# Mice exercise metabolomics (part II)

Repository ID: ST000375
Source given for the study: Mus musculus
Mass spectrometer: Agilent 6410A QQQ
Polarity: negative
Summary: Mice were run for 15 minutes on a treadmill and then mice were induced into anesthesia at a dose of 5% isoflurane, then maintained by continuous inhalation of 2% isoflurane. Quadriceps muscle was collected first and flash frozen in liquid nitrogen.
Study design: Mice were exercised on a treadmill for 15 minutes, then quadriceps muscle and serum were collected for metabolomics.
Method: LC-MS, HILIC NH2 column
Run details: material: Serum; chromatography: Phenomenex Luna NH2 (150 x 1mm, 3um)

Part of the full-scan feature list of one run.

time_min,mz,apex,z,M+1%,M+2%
7.59,203.098,1.0e3,-,-,-
7.61,300.115,2.1e3,-,-,-
7.61,262.074,1.6e3,-,-,-
7.61,285.047,1.6e3,-,-,-
7.61,242.042,1.3e3,-,-,-
7.61,391.197,1.1e3,-,-,-
7.62,392.144,2.9e3,-,-,-
7.62,277.090,2.8e3,-,-,-
7.62,227.205,2.7e3,-,-,-
7.62,173.084,1.4e3,-,-,-
7.62,293.181,1.3e3,-,-,-
7.62,317.159,1.3e3,-,-,-
7.62,329.160,1.2e3,-,-,-
7.64,347.171,1.6e3,-,-,-
7.64,121.033,1.4e3,-,-,-
7.64,211.068,1.3e3,-,-,-
7.64,174.958,1.2e3,-,-,-
7.64,349.048,1.1e3,-,-,-
7.66,286.098,2.8e3,-,-,-
7.66,256.237,2.7e3,-,-,-
7.66,231.089,1.3e3,-,-,-
7.67,327.066,3.5e3,-,-,-
7.69,215.094,1.6e3,-,-,-
7.69,127.040,1.3e3,-,-,-
7.69,231.093,1.0e3,-,-,-
7.71,483.120,1.3e3,-,-,-
7.71,322.044,1.2e3,-,-,-
7.71,315.153,1.2e3,-,-,-
7.71,211.066,1.1e3,-,-,-
7.72,164.002,2.6e3,-,-,-
7.72,417.077,1.1e3,-,-,-
7.74,775.171,1.4e3,-,-,-
7.74,310.996,1.2e3,-,-,-
7.74,434.130,1.1e3,-,-,-
7.76,433.976,2.1e3,-,-,-
7.76,564.998,1.9e3,-,-,-
7.76,580.970,1.4e3,-,-,-
7.76,173.080,1.1e3,-,-,-
7.76,127.078,1.0e3,-,-,-
7.77,545.003,1.2e3,-,-,-
7.77,705.989,1.2e3,-,-,-
7.79,221.023,3.5e3,-,-,-
7.79,227.202,2.7e3,-,-,-
7.79,668.030,1.7e3,-,-,-
7.79,317.154,1.1e3,-,-,-
7.81,629.180,3.3e3,-,-,-
7.81,558.988,2.1e3,-,-,-
7.81,336.080,1.8e3,-,-,-
7.81,180.992,1.2e3,-,-,-
7.82,793.045,3.5e3,1,28,41
7.82,131.083,1.8e3,-,-,-
7.82,809.020,1.6e3,-,-,-
7.82,127.037,1.1e3,-,-,-
7.84,918.059,2.8e3,1,28,44
7.84,934.033,1.4e3,-,-,-
7.86,1043.073,2.3e3,1,38,-
7.86,630.177,1.5e3,-,-,-
7.86,1059.049,1.2e3,1,40,-
7.87,206.011,2.2e3,-,-,-
7.87,662.022,1.7e3,-,-,-
7.89,912.051,3.0e3,1,29,-
7.89,1168.089,1.8e3,1,38,54
7.89,789.033,1.4e3,1,33,-
7.89,539.004,1.3e3,-,-,-
7.91,1045.068,1.2e3,-,-,-
7.92,1024.091,1.3e3,1,83,-
7.92,1039.064,1.2e3,-,-,-
7.94,914.048,1.4e3,1,37,-
7.94,753.184,1.1e3,-,-,-
7.97,1147.108,2.9e3,-,-,-
7.97,1162.083,1.8e3,1,39,65
8.01,1072.608,2.7e3,-,-,-
8.02,880.070,1.1e3,-,-,-
8.02,215.091,1.0e3,-,-,-
8.04,252.024,1.4e3,-,-,-
8.04,185.155,1.3e3,-,-,-
8.07,1135.116,3.6e3,-,-,-
8.07,1073.108,1.6e3,2,161,-
8.09,1197.623,3.5e3,-,-,-
8.09,1199.123,2.7e3,-,-,-
8.09,128.008,1.4e3,-,-,-
8.11,299.110,1.2e3,-,-,-
8.11,1137.611,1.1e3,1,43,-
8.12,503.047,3.7e3,-,-,-
8.12,876.589,1.5e3,-,-,-
8.14,253.019,1.2e3,-,-,-
8.16,1074.606,1.2e3,-,-,-
8.17,1198.125,2.4e3,-,-,-
8.17,1004.109,1.6e3,1,48,-
8.21,875.592,2.9e3,-,-,-
8.21,1136.615,2.5e3,2,93,-
8.24,228.161,1.7e3,-,-,-
8.24,1190.631,1.5e3,1,39,-
8.24,106.981,1.4e3,-,-,-
8.26,999.608,3.0e3,1,62,27
8.27,253.019,1.0e3,-,-,-
8.29,628.060,2.8e3,-,-,-
8.29,299.105,1.5e3,-,-,-
8.34,1135.616,2.4e3,-,-,-
8.36,121.029,2.7e3,-,-,-
